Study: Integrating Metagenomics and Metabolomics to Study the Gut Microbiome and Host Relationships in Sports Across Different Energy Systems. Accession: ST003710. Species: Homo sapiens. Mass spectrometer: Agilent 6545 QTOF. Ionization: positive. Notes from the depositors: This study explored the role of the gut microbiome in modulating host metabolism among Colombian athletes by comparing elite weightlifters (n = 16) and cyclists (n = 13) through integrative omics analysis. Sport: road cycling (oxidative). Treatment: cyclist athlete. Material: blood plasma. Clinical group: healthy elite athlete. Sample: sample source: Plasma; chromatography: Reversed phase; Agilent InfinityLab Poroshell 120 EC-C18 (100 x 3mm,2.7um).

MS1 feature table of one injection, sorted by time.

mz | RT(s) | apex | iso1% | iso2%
131.049 | 82 | 6.6e3 | - | -
121.065 | 82 | 4.2e3 | 10 | -
79.055 | 82 | 2.9e3 | - | -
104.078 | 82 | 2.3e3 | - | -
104.069 | 82 | 2.3e3 | - | -
511.089 | 82 | 2.1e3 | - | -
102.047 | 83 | 7.6e3 | - | -
105.070 | 83 | 4.8e3 | - | -
149.060 | 83 | 2.7e3 | - | -
154.062 | 83 | 1.4e3 | - | -
385.085 | 83 | 1.4e3 | - | -
130.966 | 89 | 1.3e3 | - | -
160.085 | 91 | 7.6e3 | - | -
99.958 | 91 | 1.4e3 | - | -
165.055 | 92 | 1.9e3 | - | -
73.938 | 93 | 1.5e3 | - | -
77.941 | 93 | 1.3e3 | - | -
220.118 | 98 | 2.1e3 | - | -
138.066 | 99 | 9.0e3 | - | -
163.061 | 99 | 2.2e3 | - | -
110.071 | 99 | 1.5e3 | - | -
97.008 | 100 | 1.9e3 | - | -
181.085 | 102 | 2.6e3 | - | -
181.097 | 102 | 1.6e3 | - | -
293.145 | 104 | 1.6e3 | - | -
252.073 | 104 | 1.3e3 | - | -
102.013 | 105 | 1.5e3 | - | -
180.088 | 106 | 5.3e3 | - | -
384.115 | 106 | 2.1e3 | 36 | -
315.101 | 106 | 2.1e3 | - | -
88.952 | 108 | 1.4e3 | - | -
232.154 | 112 | 5.4e3 | 18 | -
112.099 | 112 | 2.9e3 | - | -
173.081 | 112 | 1.4e3 | - | -
87.924 | 114 | 1.5e3 | - | -
60.987 | 117 | 7.1e3 | - | -
106.942 | 117 | 2.8e3 | - | -
160.074 | 118 | 4.3e3 | - | -
126.103 | 118 | 1.5e3 | - | -
98.060 | 119 | 4.4e3 | - | -
143.119 | 119 | 1.3e3 | - | -
232.155 | 120 | 6.6e3 | - | -
125.108 | 120 | 1.5e3 | - | -
148.112 | 124 | 2.3e3 | - | -
128.950 | 126 | 1.7e3 | - | -
72.954 | 129 | 2.1e3 | - | -
195.113 | 129 | 2.1e3 | - | -
195.121 | 129 | 1.3e3 | - | -
72.946 | 130 | 2.8e3 | - | -
70.942 | 132 | 2.4e3 | - | -
98.961 | 133 | 2.2e3 | - | -
99.959 | 133 | 1.5e3 | - | -
105.935 | 134 | 5.0e3 | - | -
77.941 | 134 | 1.3e3 | - | -
90.948 | 137 | 8.9e3 | - | -
75.945 | 138 | 2.7e3 | - | -
174.009 | 138 | 1.7e3 | - | -
181.072 | 141 | 3.9e3 | - | -
124.051 | 141 | 3.5e3 | - | -
187.072 | 141 | 1.4e3 | - | -
184.076 | 142 | 2.2e3 | - | -
114.092 | 142 | 1.5e3 | - | -
122.054 | 144 | 1.4e3 | - | -
170.096 | 146 | 1.9e3 | - | -
103.054 | 147 | 6.6e3 | - | -
141.057 | 147 | 3.7e3 | - | -
91.055 | 147 | 1.6e3 | - | -
116.071 | 147 | 1.4e3 | - | -
116.049 | 148 | 5.7e3 | - | -
463.106 | 148 | 5.1e3 | 30 | -
127.054 | 148 | 4.0e3 | - | -
550.100 | 148 | 3.4e3 | 38 | -
105.070 | 148 | 3.3e3 | - | -
145.095 | 148 | 3.2e3 | - | -
147.076 | 148 | 3.2e3 | - | -
77.039 | 148 | 2.9e3 | - | -
147.086 | 148 | 2.7e3 | - | -
637.235 | 148 | 2.6e3 | - | -
157.076 | 148 | 2.5e3 | - | -
128.050 | 148 | 2.4e3 | - | -
409.186 | 148 | 2.4e3 | 40 | -
227.079 | 148 | 2.3e3 | - | -
145.107 | 148 | 2.2e3 | - | -
119.080 | 148 | 2.2e3 | - | -
754.189 | 148 | 2.1e3 | 55 | -
140.049 | 148 | 1.9e3 | - | -
158.083 | 148 | 1.8e3 | - | -
147.097 | 148 | 1.5e3 | - | -
667.194 | 148 | 1.5e3 | - | -
128.061 | 148 | 1.5e3 | - | -
102.046 | 148 | 1.4e3 | - | -
189.100 | 148 | 4.8e3 | - | -
75.973 | 149 | 1.3e3 | - | -
55.935 | 151 | 3.2e3 | - | -
67.998 | 151 | 1.7e3 | - | -
88.932 | 153 | 7.5e3 | - | -
353.267 | 156 | 1.4e3 | - | -
959.964 | 157 | 1.6e3 | - | -
294.101 | 158 | 1.4e3 | - | -
261.145 | 160 | 2.0e3 | - | -
